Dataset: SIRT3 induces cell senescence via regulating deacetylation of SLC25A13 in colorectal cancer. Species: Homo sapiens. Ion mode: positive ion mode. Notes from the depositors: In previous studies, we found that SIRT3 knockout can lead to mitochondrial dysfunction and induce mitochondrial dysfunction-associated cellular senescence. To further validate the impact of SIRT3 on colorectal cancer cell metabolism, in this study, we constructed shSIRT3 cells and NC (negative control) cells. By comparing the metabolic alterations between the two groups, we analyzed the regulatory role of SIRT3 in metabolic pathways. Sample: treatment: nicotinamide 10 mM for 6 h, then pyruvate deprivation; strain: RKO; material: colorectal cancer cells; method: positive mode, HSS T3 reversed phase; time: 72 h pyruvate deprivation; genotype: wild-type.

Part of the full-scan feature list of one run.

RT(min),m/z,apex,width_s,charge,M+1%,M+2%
4.02,103.039,2.9e6,253,-,-,-
4.02,113.023,9.0e5,144,-,-,-
4.02,132.097,4.5e5,17,-,-,-
4.02,176.091,4.2e5,19,-,-,-
4.07,140.070,6.4e5,10,-,-,-
4.07,231.083,6.1e5,16,-,-,-
4.07,101.035,3.7e5,254,-,-,-
4.07,97.008,3.6e5,233,-,-,-
4.08,213.122,6.6e5,59,-,-,-
4.08,132.097,4.7e5,7,-,-,-
4.08,226.127,4.3e5,10,-,-,-
4.11,260.159,7.2e5,9,-,-,-
4.11,185.164,4.4e5,15,-,-,-
4.13,98.984,2.5e6,143,-,-,-
4.13,424.100,8.2e5,10,-,-,-
4.13,221.058,6.9e5,15,-,-,-
4.14,113.060,1.0e6,28,-,-,-
4.14,205.063,8.6e5,10,-,-,-
4.14,140.070,7.3e5,4,-,-,-
4.14,204.122,3.7e5,21,-,-,-
4.16,143.033,2.8e6,121,-,-,-
4.16,102.970,8.8e5,204,-,-,-
4.16,154.049,3.5e5,41,-,-,-
4.22,85.065,1.8e6,164,-,-,-
4.22,237.220,4.2e5,130,-,-,-
4.25,159.027,1.2e6,9,-,-,-
4.25,662.004,7.2e5,9,1,29,-
4.26,131.974,3.0e6,4,-,-,-
4.26,345.000,3.0e6,3,-,-,-
4.26,108.958,2.6e6,4,-,-,-
4.26,104.107,2.4e6,7,-,-,-
4.26,115.036,2.1e6,3,-,-,-
4.26,200.971,2.1e6,4,-,-,-
4.26,108.042,1.7e6,8,-,-,-
4.26,192.979,1.5e6,4,-,-,-
4.26,125.961,1.5e6,245,-,-,-
4.26,171.062,1.3e6,12,-,-,-
4.26,137.070,1.3e6,4,-,-,-
4.26,223.987,1.2e6,5,-,-,-
4.26,164.947,1.1e6,3,-,-,-
4.26,149.940,1.1e6,5,-,-,-
4.26,139.963,1.0e6,4,-,-,-
4.26,140.068,1.0e6,4,-,-,-
4.26,88.953,8.1e5,4,-,-,-
4.26,111.968,7.8e5,3,-,-,-
4.26,157.973,7.7e5,3,-,-,-
4.26,146.937,6.7e5,5,-,-,-
4.26,652.049,6.3e5,5,-,-,-
4.26,334.971,6.1e5,6,-,-,-
4.26,202.015,5.7e5,3,-,-,-
4.26,180.989,5.2e5,5,-,-,-
4.26,155.974,5.2e5,4,-,-,-
4.26,126.924,4.9e5,3,-,-,-
4.26,142.958,4.5e5,3,-,-,-
4.26,309.202,4.4e5,5,-,-,-
4.26,154.083,4.3e5,7,-,-,-
4.26,131.929,4.3e5,5,-,-,-
4.26,97.969,4.3e5,5,-,-,-
4.26,204.979,3.9e5,3,-,-,-
4.26,146.165,3.8e5,3,-,-,-
4.26,154.060,3.5e5,10,-,-,-
4.28,176.037,2.3e6,11,-,-,-
4.29,332.074,2.6e6,20,1,9,-
4.30,270.143,4.2e5,19,-,-,-
4.33,372.543,1.1e6,36,2,28,-
4.33,131.070,8.2e5,29,-,-,-
4.35,154.049,3.4e5,14,-,-,-
4.36,278.571,3.9e5,10,-,-,-
4.38,150.077,4.8e6,9,1,8,-
4.38,113.060,1.2e6,45,-,-,-
4.38,140.070,6.7e5,14,-,-,-
4.38,181.950,5.7e5,65,-,-,-
4.39,215.138,6.3e5,15,-,-,-
4.41,137.132,3.0e6,269,-,-,-
4.44,156.138,3.0e6,16,1,11,-
4.44,88.076,2.1e6,177,-,-,-
4.44,424.100,7.4e5,9,-,-,-
4.44,180.065,7.3e5,253,-,-,-
4.45,176.037,3.0e6,15,-,-,-
4.45,114.031,4.6e5,18,-,-,-
4.45,113.030,3.7e5,13,-,-,-
4.47,95.024,4.0e5,19,-,-,-
4.47,329.028,3.9e5,14,-,-,-
4.48,281.079,1.2e6,13,-,-,-
4.48,283.031,8.1e5,21,-,-,-
4.50,489.144,1.7e6,11,1,25,-
4.50,343.992,1.6e6,20,-,-,-
4.50,511.126,1.1e6,11,1,20,-
4.50,133.049,9.8e5,54,-,-,-
4.50,542.055,6.9e5,8,1,37,-
4.50,260.159,5.8e5,10,-,-,-
4.51,97.029,1.5e6,250,-,-,-
4.51,96.008,1.0e6,15,-,-,-
4.53,288.202,6.3e5,8,-,-,-
4.57,241.153,5.5e5,100,-,-,-
4.59,118.086,4.0e6,260,-,-,-
4.60,129.054,1.1e6,216,-,-,-
4.60,112.050,8.1e5,10,-,-,-
4.62,153.955,1.4e6,254,-,-,-
4.62,322.075,1.1e6,13,-,-,-
4.63,124.039,1.8e6,88,-,-,-
4.63,348.069,1.1e6,27,1,11,-
4.63,338.100,5.0e5,14,-,-,-
4.65,322.105,4.8e5,10,-,-,-
4.66,364.115,4.6e5,39,-,-,-
4.69,85.084,2.9e6,161,-,-,-
4.69,121.122,1.4e6,152,-,-,-
4.71,427.376,5.4e5,252,-,-,-
4.72,140.070,7.2e5,51,-,-,-
4.72,139.075,4.1e5,251,-,-,-
4.72,233.148,3.4e5,13,-,-,-
4.77,240.108,7.7e5,12,-,-,-
4.78,191.971,3.7e5,121,-,-,-
4.84,85.029,2.9e6,127,1,6,-
4.84,435.207,3.6e5,16,-,-,-
4.84,305.096,3.4e5,12,-,-,-
4.86,102.055,3.7e6,113,-,-,-
4.86,196.002,4.0e5,237,-,-,-
4.89,188.053,6.1e5,12,-,-,-
4.89,174.075,5.3e5,38,-,-,-
4.90,128.950,1.4e6,120,-,-,-
4.90,129.127,5.1e5,260,-,-,-
4.90,167.069,4.0e5,17,-,-,-
4.96,79.055,1.2e6,127,-,-,-
4.96,163.059,6.2e5,60,-,-,-
4.98,154.086,5.2e5,254,-,-,-
5.00,214.067,4.1e5,10,-,-,-
5.00,185.041,4.1e5,25,-,-,-
5.02,192.086,1.6e6,30,1,10,-
5.04,230.185,4.8e5,20,-,-,-
5.05,164.056,8.4e5,14,-,-,-
5.09,191.048,6.6e5,8,-,-,-
5.11,342.071,7.3e5,9,-,-,-
5.11,259.091,3.7e5,15,-,-,-
5.15,108.044,1.3e6,243,-,-,-
5.15,258.053,1.2e6,11,-,-,-
5.15,276.064,4.4e5,11,-,-,-
5.15,228.097,4.4e5,13,-,-,-
5.18,84.045,5.7e6,8,-,-,-
5.23,149.023,1.1e6,268,-,-,-
5.23,157.085,3.8e5,102,-,-,-
5.27,267.144,4.5e5,17,-,-,-
5.33,79.018,4.9e5,90,-,-,-
5.36,156.065,9.7e5,264,-,-,-
5.38,221.091,7.5e5,18,-,-,-
5.44,238.092,9.1e5,12,-,-,-
5.44,190.107,3.5e5,38,-,-,-
5.45,139.038,7.0e5,337,-,-,-
5.47,265.251,3.5e5,254,-,-,-
5.50,294.153,9.2e5,51,-,-,-
5.50,83.049,6.7e5,389,-,-,-
5.53,140.070,6.6e5,20,-,-,-
5.57,87.081,2.9e6,117,-,-,-
5.59,362.084,6.2e5,22,-,-,-
5.60,664.113,1.4e6,17,-,-,-
5.63,84.960,7.7e5,239,-,-,-
5.63,140.070,6.1e5,6,-,-,-
5.63,125.071,3.8e5,32,-,-,-
5.65,665.116,3.5e5,19,-,-,-
5.66,80.050,1.4e6,135,-,-,-
5.66,362.154,6.5e5,13,-,-,-
5.71,140.070,6.1e5,4,-,-,-
5.72,99.044,1.9e6,4,-,-,-
5.72,307.100,4.3e5,12,-,-,-
5.74,111.044,9.8e5,260,-,-,-
5.75,132.101,3.2e6,8,-,-,-
5.75,180.101,7.5e5,17,-,-,-
5.77,201.072,3.4e5,23,-,-,-
5.81,115.075,7.1e5,25,-,-,-
5.83,99.044,2.2e6,20,-,-,-
5.83,154.049,4.4e5,221,-,-,-
5.85,140.070,7.1e5,14,-,-,-
5.89,132.101,2.7e6,5,-,-,-
5.92,86.060,2.2e6,4,-,-,-
5.93,335.041,5.2e5,32,2,28,-
5.93,187.053,5.0e5,13,-,-,-
5.95,115.075,5.6e5,5,-,-,-
5.96,152.056,4.2e6,7,-,-,-
5.96,333.537,1.4e6,18,-,-,-
5.96,203.138,8.8e5,11,-,-,-
5.96,666.067,7.5e5,16,-,-,-
5.96,635.138,6.5e5,28,-,-,-
5.96,667.074,6.1e5,18,1,43,-
5.96,351.526,4.7e5,25,-,-,-
5.96,307.253,4.5e5,9,-,-,-
5.98,102.055,3.0e6,10,-,-,-
5.98,484.114,2.1e6,13,1,23,-
5.98,339.055,6.5e5,11,-,-,-
5.98,355.072,4.0e5,13,-,-,-
5.99,298.569,1.2e6,12,2,28,-
5.99,307.058,9.7e5,15,2,20,-
5.99,306.909,6.0e5,9,-,-,-
6.01,275.566,1.3e6,13,2,41,-
6.02,334.041,1.4e6,27,-,-,-
6.02,264.143,1.4e6,33,-,-,-
6.02,311.542,8.9e5,17,2,25,-
6.02,326.055,7.9e5,20,2,32,-
6.02,96.841,7.7e5,7,-,-,-
6.02,639.612,7.0e5,13,2,59,-
6.02,261.143,6.7e5,8,-,-,-
